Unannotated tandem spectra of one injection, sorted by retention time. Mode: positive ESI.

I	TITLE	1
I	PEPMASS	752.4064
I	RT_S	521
m/z (Th)|Intensity [%]
226.9465|6
575.4179|5
645.5350|4
702.8815|4
709.3831|100
710.3867|48
711.3825|67
712.3842|18
713.3870|7
720.9952|6
748.5309|6
749.5438|11
750.5306|9
750.6158|5
//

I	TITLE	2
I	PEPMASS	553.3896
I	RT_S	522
m/z (Th)|Intensity [%]
127.1548|18
129.9891|14
130.9885|13
142.9368|13
215.0343|12
263.2032|21
271.2879|13
313.1813|100
314.1861|27
420.5053|13
550.4219|17
551.6076|17
551.6597|19
553.3912|60
//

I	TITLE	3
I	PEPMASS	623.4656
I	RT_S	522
m/z (Th)|Intensity [%]
133.1151|7
210.1120|7
211.0928|31
227.1830|7
251.1627|7
311.2972|9
313.1722|7
313.2018|7
340.3583|10
433.3458|16
581.9649|7
620.4488|22
621.4485|100
623.4623|24
//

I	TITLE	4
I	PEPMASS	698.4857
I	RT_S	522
m/z (Th)|Intensity [%]
158.9698|3
226.9495|21
362.9201|7
417.2256|7
631.4863|5
669.4595|5
695.4425|4
695.5011|8
696.4723|4
696.5468|4
696.6396|4
696.8297|4
696.9706|5
698.4879|100
//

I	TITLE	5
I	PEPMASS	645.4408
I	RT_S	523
m/z (Th)|Intensity [%]
164.9187|14
226.9504|7
233.0760|100
234.0773|22
269.1729|7
333.1657|7
333.2022|8
361.2000|17
361.2377|8
387.2208|7
389.2245|6
642.4968|10
642.5161|9
643.4303|82
//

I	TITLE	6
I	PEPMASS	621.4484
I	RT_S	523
m/z (Th)|Intensity [%]
151.1754|2
209.0736|4
211.0945|10
363.2098|4
433.3459|5
433.4001|2
434.3557|2
492.5056|2
602.7006|2
617.9341|2
618.4364|2
619.4569|11
619.7249|2
621.4467|100
//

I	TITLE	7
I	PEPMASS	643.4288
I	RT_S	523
m/z (Th)|Intensity [%]
158.9616|7
189.0873|5
233.0771|85
234.0801|10
353.9056|5
361.1877|8
386.2629|6
389.2341|6
561.3538|5
575.4387|6
639.9329|9
640.4467|7
641.4784|12
643.4305|100
//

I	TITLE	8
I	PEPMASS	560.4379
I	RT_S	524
m/z (Th)|Intensity [%]
135.0752|11
155.8059|11
219.7659|10
261.1494|33
262.1505|10
275.1603|100
276.1664|19
277.1683|11
281.1453|10
313.9733|10
323.1905|12
557.4305|15
557.4924|11
560.4366|43
//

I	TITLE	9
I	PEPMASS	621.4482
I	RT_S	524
m/z (Th)|Intensity [%]
164.9232|3
166.9443|3
211.0965|9
212.1006|3
260.1405|3
261.1552|2
361.2265|2
363.2127|3
405.1837|2
433.3406|8
434.3485|2
617.9204|4
619.4462|7
621.4474|100
//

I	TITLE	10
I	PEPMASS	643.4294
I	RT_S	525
m/z (Th)|Intensity [%]
133.1018|5
164.9232|8
226.9506|6
233.0748|100
234.0789|17
332.1604|5
333.1650|10
345.2044|6
359.2125|6
386.2469|5
389.2288|7
590.7172|5
640.4207|8
643.4316|77
//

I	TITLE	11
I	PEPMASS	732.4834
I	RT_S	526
m/z (Th)|Intensity [%]
226.9530|15
279.8442|5
294.9385|5
405.2654|6
437.7859|4
698.4888|100
698.9879|71
699.4938|27
699.9948|13
700.9737|4
729.4620|5
729.5214|7
730.0345|8
730.5270|9
//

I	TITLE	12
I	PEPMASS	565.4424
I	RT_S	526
m/z (Th)|Intensity [%]
108.0867|12
158.9597|28
160.9718|11
169.9724|13
226.9505|40
227.9502|12
279.1494|12
409.2739|11
488.3416|15
496.4075|13
562.4188|14
563.4285|48
563.8370|11
565.4468|100
//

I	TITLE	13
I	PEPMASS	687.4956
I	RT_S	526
m/z (Th)|Intensity [%]
115.1084|22
173.1555|27
185.1349|33
214.1538|37
233.1775|29
401.2291|38
403.2290|22
683.4803|39
683.9680|27
684.4723|46
684.9561|22
685.4425|100
685.5018|81
687.5006|65
//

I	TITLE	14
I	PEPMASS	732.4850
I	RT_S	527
m/z (Th)|Intensity [%]
226.9518|12
430.9087|6
519.3895|5
697.4850|5
698.4935|100
698.9885|82
699.1731|6
699.4968|32
699.9986|20
700.4911|5
729.5291|12
730.0198|6
730.4709|7
730.5323|14
//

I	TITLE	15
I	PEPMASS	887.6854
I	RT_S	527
m/z (Th)|Intensity [%]
226.9550|13
261.1469|5
265.9641|8
365.1340|6
629.4044|6
631.4197|11
647.9545|5
828.0025|5
884.6436|9
884.6837|10
884.7446|6
885.5038|9
885.6343|17
887.6830|100
//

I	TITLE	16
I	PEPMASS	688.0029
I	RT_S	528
m/z (Th)|Intensity [%]
173.1542|76
214.1595|25
231.1978|19
272.1933|22
289.2407|39
401.2341|24
402.2359|20
683.9603|19
684.4612|21
685.4411|100
685.4945|73
686.0078|19
686.1466|41
686.4865|68
//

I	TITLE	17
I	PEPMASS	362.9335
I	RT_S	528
m/z (Th)|Intensity [%]
85.0446|29
92.9767|25
158.9647|100
173.9655|23
186.9621|28
226.9519|52
249.1546|23
252.1138|23
264.2740|29
295.1620|29
352.1415|35
361.2062|24
361.2492|40
361.3054|23
//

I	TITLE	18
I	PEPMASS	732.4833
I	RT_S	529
m/z (Th)|Intensity [%]
158.9674|4
226.9559|9
265.9602|5
389.2565|4
430.9160|7
698.4891|100
698.9916|96
699.4943|35
699.9951|13
700.4962|6
728.5037|5
729.5199|10
729.6652|4
730.5354|12
//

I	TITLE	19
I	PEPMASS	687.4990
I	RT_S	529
m/z (Th)|Intensity [%]
115.1117|22
164.9211|24
173.1544|58
185.1295|23
214.1589|40
265.9734|24
401.2341|26
402.2484|25
683.9712|48
684.4707|37
684.9784|23
685.4440|69
685.5020|100
687.4967|48
//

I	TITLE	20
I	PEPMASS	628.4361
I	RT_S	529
m/z (Th)|Intensity [%]
149.1043|10
185.0794|9
226.9549|12
317.1756|12
345.1962|12
347.2264|15
375.2169|14
552.8433|11
557.4160|13
625.2953|12
625.4595|11
626.4941|15
626.9224|10
628.4376|100
//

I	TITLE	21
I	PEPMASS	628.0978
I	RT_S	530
m/z (Th)|Intensity [%]
198.9558|7
226.9494|11
317.1655|7
343.1856|7
352.8857|7
365.1290|8
608.7458|8
620.8057|7
624.5123|8
625.4069|11
625.8945|8
626.4424|11
626.5333|7
628.1016|100
//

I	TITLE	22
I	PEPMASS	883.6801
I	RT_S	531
m/z (Th)|Intensity [%]
220.9737|26
226.9550|54
284.1680|30
430.9179|26
474.3237|28
504.8422|25
535.4236|27
748.5817|31
861.2472|26
864.8633|25
879.6158|27
881.2502|25
881.7477|42
883.6719|100
//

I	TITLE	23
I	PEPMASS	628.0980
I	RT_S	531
m/z (Th)|Intensity [%]
196.8129|6
226.9517|7
315.1596|8
317.1733|9
318.1688|8
347.2164|13
545.8817|10
603.3895|6
624.4869|8
625.4752|7
625.9178|9
626.4473|8
626.4874|7
628.0974|100
//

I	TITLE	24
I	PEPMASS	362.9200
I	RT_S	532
m/z (Th)|Intensity [%]
90.9761|36
158.9620|52
181.0882|29
181.1230|34
207.1413|27
224.9462|27
226.9540|100
227.0267|31
232.0609|25
243.0986|35
312.3266|26
319.1764|29
360.2270|54
361.2553|25
//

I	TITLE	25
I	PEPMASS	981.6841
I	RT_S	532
m/z (Th)|Intensity [%]
226.9499|18
229.0867|15
245.1542|14
362.9273|15
469.9276|21
643.4504|16
671.4322|14
699.4808|19
915.7042|15
977.6798|21
977.7068|15
978.6971|15
979.6934|15
981.6802|100
//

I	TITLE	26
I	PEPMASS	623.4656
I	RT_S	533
m/z (Th)|Intensity [%]
57.9410|8
145.0992|21
203.1881|13
211.0944|100
227.1798|7
342.3162|8
395.3643|15
412.3729|7
504.3686|8
620.4531|12
621.4512|16
621.5197|8
621.9208|15
623.4694|89
//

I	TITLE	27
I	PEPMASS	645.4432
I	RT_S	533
m/z (Th)|Intensity [%]
129.9896|8
233.0759|64
234.0742|15
271.1501|7
333.1652|12
335.1815|7
359.2247|8
575.5159|8
624.4376|8
631.4586|7
642.4874|9
643.4471|8
643.7806|7
645.4494|100
//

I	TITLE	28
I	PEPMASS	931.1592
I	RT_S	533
m/z (Th)|Intensity [%]
226.9493|10
265.9614|13
267.1570|8
317.1317|8
634.8962|9
637.4692|8
645.4491|10
927.6832|21
928.6312|18
928.6714|10
928.7138|16
929.6027|11
929.6503|8
931.1577|100
//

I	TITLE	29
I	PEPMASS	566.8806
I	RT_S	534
m/z (Th)|Intensity [%]
158.9650|20
226.9504|100
228.9532|12
255.2252|7
265.9633|9
283.2703|7
362.9250|25
367.0518|8
511.1705|8
563.3844|10
563.4357|14
564.4388|8
564.8958|7
565.3382|8
//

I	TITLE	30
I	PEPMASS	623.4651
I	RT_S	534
m/z (Th)|Intensity [%]
105.0724|10
106.0740|9
149.1255|9
159.1178|13
165.1663|9
211.0943|64
212.1020|13
216.9201|12
217.0803|15
380.2704|10
395.3666|36
397.3680|11
448.2946|9
623.4676|100
//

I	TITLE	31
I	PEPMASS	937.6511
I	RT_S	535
m/z (Th)|Intensity [%]
133.0860|14
158.9618|21
226.9509|16
362.9269|19
423.1720|15
430.9106|16
798.3848|15
933.6605|20
934.1942|20
934.6779|30
935.2521|14
935.6302|22
935.7108|15
937.6520|100
//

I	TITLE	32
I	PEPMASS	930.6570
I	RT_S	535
m/z (Th)|Intensity [%]
226.9502|15
233.1196|13
265.9671|16
354.0297|8
362.9202|10
365.1294|16
430.9189|9
466.8352|8
926.6241|9
926.6703|9
927.4720|10
927.6899|40
928.6889|22
930.6523|100
//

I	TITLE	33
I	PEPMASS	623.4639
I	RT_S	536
m/z (Th)|Intensity [%]
102.0958|24
105.0668|20
137.0982|19
145.0858|21
211.0940|100
215.0662|32
340.3580|26
341.1693|25
395.3603|31
499.4281|19
582.3867|19
620.4850|35
621.4637|30
621.9414|39
//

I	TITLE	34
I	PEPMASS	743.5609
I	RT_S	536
m/z (Th)|Intensity [%]
162.9580|7
226.9534|10
261.1137|8
265.9662|38
347.2269|8
401.9350|8
485.2841|19
657.4733|8
724.8475|8
739.5178|13
740.3860|8
740.5150|19
741.5138|24
743.5624|100
//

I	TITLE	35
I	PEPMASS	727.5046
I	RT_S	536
m/z (Th)|Intensity [%]
158.9702|9
226.9510|17
262.2536|29
265.9643|8
546.5225|10
593.4547|16
661.4450|13
685.4274|21
686.4538|9
698.4821|18
725.0429|8
725.4940|12
725.5579|11
727.5068|100
//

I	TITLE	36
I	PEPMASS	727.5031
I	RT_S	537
m/z (Th)|Intensity [%]
233.0727|12
262.2521|14
265.9626|8
593.4413|11
662.4385|9
685.4264|21
686.4379|17
698.4900|12
698.9954|9
708.5745|10
723.5667|9
724.5668|11
725.9921|13
727.5029|100
//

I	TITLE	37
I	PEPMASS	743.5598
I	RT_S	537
m/z (Th)|Intensity [%]
215.0708|7
226.9507|21
265.9632|13
333.1782|8
335.1848|7
434.2251|9
485.2769|32
487.2986|8
686.7935|7
687.1323|7
728.5139|8
739.5961|10
741.5235|11
743.5537|100
//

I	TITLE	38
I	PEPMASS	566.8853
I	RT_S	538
m/z (Th)|Intensity [%]
129.9844|14
147.9129|8
158.9108|8
158.9638|31
195.1361|9
226.9488|100
267.1523|9
294.9435|10
362.9240|25
383.2832|8
411.3636|25
563.4412|13
564.4170|17
565.3758|9
//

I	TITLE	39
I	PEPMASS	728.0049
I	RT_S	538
m/z (Th)|Intensity [%]
158.9627|7
226.9503|5
262.2551|7
593.4417|5
594.4513|4
685.4290|10
686.4374|5
687.4327|6
698.4896|8
723.5476|4
725.4885|9
725.9944|6
726.4943|21
728.0040|100
//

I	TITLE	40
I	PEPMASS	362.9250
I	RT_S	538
m/z (Th)|Intensity [%]
158.0220|25
158.9625|100
178.9395|23
181.0792|24
187.1390|26
226.9495|84
243.0945|41
255.1568|24
304.1834|25
319.2081|24
349.1875|28
358.1813|28
360.2325|24
361.2266|48
//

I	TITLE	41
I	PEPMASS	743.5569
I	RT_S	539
m/z (Th)|Intensity [%]
101.0990|16
107.9638|15
158.9624|29
197.9712|18
221.9692|17
226.9481|28
265.9611|23
460.2701|16
485.2806|25
486.2888|29
741.5303|30
741.5845|16
741.6531|17
743.5528|100
//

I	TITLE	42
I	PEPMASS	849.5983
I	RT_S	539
m/z (Th)|Intensity [%]
226.9522|30
231.0732|20
265.9617|37
304.9659|21
362.9123|27
401.2367|20
779.5733|29
818.7634|21
845.6034|28
846.6182|51
847.1201|44
847.5714|21
847.6252|22
849.5994|100
//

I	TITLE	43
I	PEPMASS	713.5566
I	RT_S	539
m/z (Th)|Intensity [%]
272.1971|34
362.9086|38
431.2742|44
460.2816|36
504.3608|36
513.2914|36
645.4714|37
678.4440|34
710.3007|37
710.4875|35
711.0140|37
711.4991|50
711.5366|100
711.9553|89
//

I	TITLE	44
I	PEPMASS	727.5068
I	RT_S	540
m/z (Th)|Intensity [%]
219.1331|2
226.9506|2
417.2556|2
445.2589|2
654.9470|2
660.4764|2
685.4383|5
686.4333|2
723.5774|2
724.5018|2
724.8214|3
725.4813|2
725.5751|2
727.5081|100
//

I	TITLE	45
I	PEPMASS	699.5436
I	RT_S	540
m/z (Th)|Intensity [%]
90.9771|7
158.9638|32
225.2330|10
226.9503|30
311.2991|11
331.2342|7
357.9018|7
401.2286|10
417.2246|13
431.3559|7
447.2780|10
676.7979|9
696.4896|14
699.5393|100
//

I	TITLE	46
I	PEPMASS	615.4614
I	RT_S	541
m/z (Th)|Intensity [%]
129.9845|21
236.1750|17
275.1599|16
301.1422|16
303.1531|20
307.1966|17
308.3163|18
317.1716|100
318.1658|21
357.2073|21
361.2297|27
531.4101|15
613.4636|22
615.4526|41
//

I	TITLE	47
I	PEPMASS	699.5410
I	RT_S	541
m/z (Th)|Intensity [%]
122.9171|10
158.9655|35
226.9538|44
311.3031|12
347.2361|13
417.2248|40
418.2306|22
444.3076|9
445.3034|11
632.4171|9
633.4582|9
697.4713|9
697.5123|13
699.5444|100
//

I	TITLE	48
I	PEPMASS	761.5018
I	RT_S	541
m/z (Th)|Intensity [%]
226.9494|12
265.9620|10
294.9575|8
334.1216|10
726.4913|11
726.5222|8
727.5073|82
728.0101|100
728.5093|43
729.0074|12
757.5450|10
758.5829|12
759.0608|9
759.5509|15
//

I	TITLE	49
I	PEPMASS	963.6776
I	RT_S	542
m/z (Th)|Intensity [%]
158.9652|23
168.9473|17
191.1196|23
225.1259|18
226.9549|38
233.0867|18
265.9622|33
294.9385|18
552.3979|17
681.1045|16
931.1759|20
933.1694|20
961.6777|27
963.6740|100
//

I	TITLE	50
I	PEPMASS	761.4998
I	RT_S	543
m/z (Th)|Intensity [%]
101.0676|5
226.9523|11
643.7649|5
727.5089|100
728.0103|91
728.5059|53
729.0100|13
741.4949|5
757.5269|9
757.5738|10
758.5444|8
758.5784|16
759.0636|10
759.5422|11
//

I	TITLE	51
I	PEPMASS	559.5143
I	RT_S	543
m/z (Th)|Intensity [%]
135.1146|12
181.9482|13
233.1107|24
234.1284|16
263.1707|15
270.2573|16
275.1660|13
302.1735|14
310.3372|12
343.2031|12
356.3341|12
406.0892|13
557.4199|13
559.5172|100
//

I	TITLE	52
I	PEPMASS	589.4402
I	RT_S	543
m/z (Th)|Intensity [%]
129.9813|15
182.8882|11
182.9635|14
203.9085|16
233.9672|16
256.2394|12
305.1743|15
320.2802|13
332.1897|14
486.3734|12
541.4260|14
586.4000|15
587.5596|19
589.4380|100
//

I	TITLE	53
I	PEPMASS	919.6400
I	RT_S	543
m/z (Th)|Intensity [%]
129.9893|14
158.9625|17
226.9583|22
265.9626|17
388.2766|15
493.3094|18
632.4347|15
728.4865|16
776.9317|13
851.6267|14
888.6475|14
916.6497|24
917.6390|19
919.6465|100
//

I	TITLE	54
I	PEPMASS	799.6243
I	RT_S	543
m/z (Th)|Intensity [%]
226.9525|43
362.9301|17
401.9364|12
430.9099|14
446.2965|15
467.2816|12
727.9959|24
728.5058|25
795.5316|20
795.5968|12
795.8800|17
797.5944|36
797.6844|17
799.6274|100
//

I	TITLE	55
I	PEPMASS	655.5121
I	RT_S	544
m/z (Th)|Intensity [%]
194.1637|4
225.1159|9
226.9514|6
249.1844|4
299.9211|5
331.1908|4
335.1981|5
345.1993|7
346.1905|5
595.2756|4
640.5916|5
652.7660|5
653.4902|5
655.5116|100
//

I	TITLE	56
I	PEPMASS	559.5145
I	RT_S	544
m/z (Th)|Intensity [%]
129.9942|11
135.1172|11
199.9783|11
215.0635|11
217.0877|11
226.9433|13
233.1169|23
263.1713|10
279.1590|10
298.2532|13
305.1715|10
334.8450|11
444.0905|10
559.5133|100
//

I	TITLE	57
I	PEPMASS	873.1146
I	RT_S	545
m/z (Th)|Intensity [%]
226.9520|44
265.9605|23
267.1866|12
333.9468|14
362.9278|21
430.9167|12
498.9020|16
559.5180|16
840.5980|14
869.6594|13
870.6197|20
870.6583|16
871.6008|27
873.1105|100
//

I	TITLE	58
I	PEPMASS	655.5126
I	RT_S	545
m/z (Th)|Intensity [%]
158.9675|7
161.1385|5
225.1132|6
226.9496|5
272.1934|5
345.2047|9
347.2133|4
401.2390|6
403.2531|5
455.3495|5
629.1146|4
651.4902|4
651.9979|5
655.5135|100
//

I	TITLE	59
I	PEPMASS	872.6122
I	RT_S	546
m/z (Th)|Intensity [%]
226.9511|78
265.9619|18
295.9541|13
362.9288|24
469.9184|13
498.9040|33
560.5130|14
741.8688|19
801.5955|14
869.3494|13
869.6438|32
869.8912|16
870.6685|19
872.6124|100
//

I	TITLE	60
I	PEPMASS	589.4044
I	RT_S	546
m/z (Th)|Intensity [%]
158.9599|11
226.9512|15
246.1183|9
247.0708|10
318.8656|9
337.1130|8
395.8657|9
521.4214|10
536.2495|9
586.4231|14
586.5761|9
587.4595|29
587.5449|21
589.4048|100
//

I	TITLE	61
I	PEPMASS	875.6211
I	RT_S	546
m/z (Th)|Intensity [%]
129.9884|27
158.9650|27
197.9779|18
226.9513|46
265.9641|34
401.9429|25
559.5187|19
810.6084|19
871.6198|19
872.6151|100
873.1201|88
873.6164|65
873.7018|23
875.6234|81
//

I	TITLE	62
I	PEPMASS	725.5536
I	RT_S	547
m/z (Th)|Intensity [%]
158.9684|19
214.1137|16
226.9557|29
271.1501|23
447.3029|18
508.9609|15
563.3541|15
686.4312|25
720.0370|16
720.4854|17
722.6123|15
723.5120|21
723.5727|15
725.5504|100
//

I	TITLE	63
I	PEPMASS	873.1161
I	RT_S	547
m/z (Th)|Intensity [%]
158.9615|14
226.9509|53
265.9656|25
294.9428|15
362.9239|21
430.9141|18
469.9352|20
559.4879|17
566.8954|15
869.6105|28
869.6728|16
870.6296|15
871.5733|25
873.1116|100
//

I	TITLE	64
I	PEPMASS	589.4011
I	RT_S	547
m/z (Th)|Intensity [%]
118.9718|13
249.1496|11
277.1441|10
305.1607|11
475.3549|11
521.4127|12
535.7641|13
552.3873|11
558.3862|11
587.4299|32
587.4672|23
587.5477|15
587.7496|12
589.4047|100
//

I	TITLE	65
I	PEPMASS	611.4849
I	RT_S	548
m/z (Th)|Intensity [%]
163.1054|6
165.9878|5
201.9544|6
283.2617|6
303.1982|5
339.1562|6
344.9743|6
452.4350|5
475.8542|5
580.3975|6
589.4031|13
589.7302|9
609.4117|13
611.4879|100
//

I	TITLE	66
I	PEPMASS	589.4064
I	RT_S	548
m/z (Th)|Intensity [%]
158.9632|17
247.0983|14
275.1582|15
336.2766|18
381.2952|14
557.3250|14
558.9269|14
585.9006|14
585.9343|15
586.4748|21
587.4200|15
587.4733|20
587.5398|14
589.4035|100
//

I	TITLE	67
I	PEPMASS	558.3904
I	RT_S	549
m/z (Th)|Intensity [%]
173.0137|22
191.0319|19
226.9427|19
233.1047|22
261.1057|18
263.1616|27
297.0045|18
361.2729|20
384.9617|18
391.3358|21
400.4197|18
417.2374|21
517.3603|34
558.3962|100
//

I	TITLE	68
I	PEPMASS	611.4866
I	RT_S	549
m/z (Th)|Intensity [%]
148.9296|5
197.0875|5
279.7850|4
308.2861|5
329.1993|6
332.2931|4
365.1322|7
545.4175|5
568.3994|5
580.3996|4
589.4131|4
609.4111|11
609.7499|5
611.4841|100
//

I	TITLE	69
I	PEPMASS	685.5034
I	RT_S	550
m/z (Th)|Intensity [%]
205.0984|6
226.9561|8
239.1253|8
399.2087|9
401.2314|100
402.2329|10
430.2680|8
667.4539|6
681.5328|7
682.1498|7
682.5369|19
683.4850|7
683.5325|11
685.5028|46
//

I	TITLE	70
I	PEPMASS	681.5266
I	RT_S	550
m/z (Th)|Intensity [%]
159.9621|10
239.1315|13
265.9664|17
337.1027|18
365.1364|11
365.1741|10
366.1649|15
401.2323|49
402.2392|18
631.0470|12
678.8168|11
679.3145|10
679.5632|11
681.5287|100
//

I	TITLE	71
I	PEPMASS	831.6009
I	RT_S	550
m/z (Th)|Intensity [%]
139.8319|13
190.0577|15
226.9573|14
287.1470|15
365.2348|14
690.4849|13
719.9391|13
727.5099|18
827.2328|13
827.6536|15
828.6339|34
829.5826|19
829.6501|21
831.5933|100
//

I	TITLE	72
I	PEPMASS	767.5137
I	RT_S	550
m/z (Th)|Intensity [%]
158.9653|28
226.9529|100
329.2912|22
362.9243|40
430.9146|52
485.2913|36
498.8928|20
566.8905|25
700.8381|20
729.5142|35
764.5234|41
764.5615|31
764.8496|32
765.5540|37
//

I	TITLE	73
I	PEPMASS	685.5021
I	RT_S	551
m/z (Th)|Intensity [%]
129.9848|8
226.9535|8
377.2357|8
401.2304|100
402.2310|38
403.2434|15
427.2531|11
590.3189|8
661.5986|9
666.8157|13
681.5446|11
682.5269|31
683.5320|18
685.5002|45
//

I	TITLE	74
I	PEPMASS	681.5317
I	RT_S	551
m/z (Th)|Intensity [%]
186.1031|12
283.2778|11
338.1083|14
365.1317|20
401.2281|100
401.2951|13
402.2319|30
648.4609|11
665.4506|12
678.5385|13
679.3090|19
679.8030|13
679.9981|15
681.5275|93
//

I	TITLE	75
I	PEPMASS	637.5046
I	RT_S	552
m/z (Th)|Intensity [%]
158.9661|21
159.9615|13
191.0755|10
226.9518|39
227.9518|12
265.9608|14
283.2631|9
341.2468|9
493.3458|9
589.4196|9
634.5248|19
635.2979|9
635.5121|16
637.4999|100
//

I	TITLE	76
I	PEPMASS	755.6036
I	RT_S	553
m/z (Th)|Intensity [%]
158.9649|30
226.9509|42
230.1117|21
345.2061|20
365.1320|26
371.7302|21
401.9253|29
680.8288|24
683.9507|21
727.5004|31
727.9890|21
735.1423|20
753.5694|26
755.5942|100
//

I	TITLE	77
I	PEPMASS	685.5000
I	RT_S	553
m/z (Th)|Intensity [%]
127.0316|14
158.9635|14
218.9213|11
226.9540|11
401.2307|100
402.2363|19
403.2344|14
667.1330|20
682.5235|30
683.5021|23
683.5378|19
683.5540|13
683.9532|12
685.5026|36
//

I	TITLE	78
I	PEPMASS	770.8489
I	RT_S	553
m/z (Th)|Intensity [%]
129.9898|17
158.9626|24
226.9519|100
227.9522|11
265.9593|26
362.9294|13
430.9125|47
485.2853|12
498.9048|12
634.8634|13
634.9571|12
728.0104|12
768.5399|32
769.0338|21
//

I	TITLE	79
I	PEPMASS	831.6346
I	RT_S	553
m/z (Th)|Intensity [%]
226.9535|100
353.0529|33
430.9059|29
763.5920|26
801.5804|27
813.5717|26
826.0007|35
827.6346|36
827.6466|48
828.6545|41
829.5811|54
829.6421|62
829.7827|28
830.1115|38
//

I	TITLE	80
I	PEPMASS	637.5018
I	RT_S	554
m/z (Th)|Intensity [%]
90.9813|13
97.0992|13
158.9642|40
226.9524|46
227.9538|11
319.1961|12
365.1442|13
389.0572|14
421.7211|13
453.2047|12
606.9270|14
634.4583|24
635.4777|19
637.5004|100
//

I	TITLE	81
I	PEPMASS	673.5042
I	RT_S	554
m/z (Th)|Intensity [%]
129.9872|49
158.9651|29
197.9783|23
226.9548|25
235.1309|28
361.2290|20
362.2560|20
389.2259|20
588.4056|25
605.4902|19
669.5092|36
670.5181|22
671.5163|25
673.4969|100
//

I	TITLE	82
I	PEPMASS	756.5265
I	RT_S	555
m/z (Th)|Intensity [%]
129.9920|8
158.9660|9
226.9493|10
362.9228|9
365.1294|8
444.1064|7
617.5145|9
712.3867|6
727.5138|14
738.9683|7
753.0679|7
753.4865|7
754.5729|7
756.5258|100
//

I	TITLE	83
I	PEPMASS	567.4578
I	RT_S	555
m/z (Th)|Intensity [%]
90.9755|12
107.9252|15
112.9612|11
129.9867|11
158.9657|26
205.1313|14
226.9522|35
229.0808|12
233.1315|10
280.2559|10
446.3680|12
485.3477|11
565.1344|10
567.4581|100
//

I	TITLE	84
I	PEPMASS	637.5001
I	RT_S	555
m/z (Th)|Intensity [%]
90.9774|17
158.9626|17
159.9662|9
233.0829|9
281.2955|9
283.2605|11
312.2809|10
356.2665|10
554.2906|10
589.4280|9
590.7515|11
606.4218|10
635.4917|11
637.4969|100
//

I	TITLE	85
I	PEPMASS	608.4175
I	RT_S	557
m/z (Th)|Intensity [%]
129.9843|22
171.1196|10
202.0755|10
209.0805|12
225.1132|10
232.9039|10
265.9615|10
532.3446|10
543.4453|12
589.4097|11
589.7358|14
604.9211|11
605.4764|12
608.4162|100
//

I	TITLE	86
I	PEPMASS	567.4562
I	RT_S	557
m/z (Th)|Intensity [%]
81.0628|10
158.9634|36
226.9503|100
227.9565|9
265.9639|10
282.2730|9
294.9334|12
362.9252|22
363.9249|10
430.9064|10
433.0335|8
564.6523|12
565.4642|12
567.4548|45
//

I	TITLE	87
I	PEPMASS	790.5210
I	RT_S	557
m/z (Th)|Intensity [%]
226.9519|15
265.9637|9
362.9302|13
430.9109|12
447.9003|16
722.5723|10
756.5302|100
757.0318|49
757.3995|9
757.5336|32
758.0364|17
758.5225|10
787.5735|26
788.5756|24
//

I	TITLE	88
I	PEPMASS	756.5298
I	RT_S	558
m/z (Th)|Intensity [%]
158.9660|1
226.9511|3
265.9623|2
337.1052|2
362.9190|2
401.9337|2
665.4655|1
753.2767|1
753.4672|1
753.5146|2
753.5694|1
754.5104|2
755.0045|1
756.5316|100
//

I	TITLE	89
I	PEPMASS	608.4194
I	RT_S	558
m/z (Th)|Intensity [%]
129.9899|22
147.1195|14
197.9701|14
226.9502|26
253.1334|16
265.9902|16
271.0197|14
331.1694|26
336.0035|16
589.7039|18
590.0866|15
605.4091|24
606.4641|21
608.4162|100
//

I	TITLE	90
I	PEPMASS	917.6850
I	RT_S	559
m/z (Th)|Intensity [%]
90.9928|15
150.0257|14
158.9641|26
197.9828|15
226.9523|51
275.0943|15
304.9774|15
590.0479|15
615.4230|22
631.4261|16
913.6725|21
914.6411|20
914.6942|22
917.6964|100
//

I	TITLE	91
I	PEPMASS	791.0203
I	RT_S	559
m/z (Th)|Intensity [%]
158.9654|17
226.9498|30
362.9185|15
604.8724|12
660.4274|12
728.8323|12
756.5291|100
757.0316|96
757.5260|46
758.0256|18
758.5192|15
759.0234|13
787.5684|30
788.6018|23
//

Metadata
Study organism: Homo sapiens
Instrument: maXis
Preparation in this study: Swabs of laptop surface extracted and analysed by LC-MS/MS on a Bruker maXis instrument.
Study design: Swab samples were collected from a laptop surface and analysed by LC-MS/MS to profile surface chemistry.
Material: laptop surface swab
Setting: laptop surface
Title: laptop v3
Keywords: Laptop
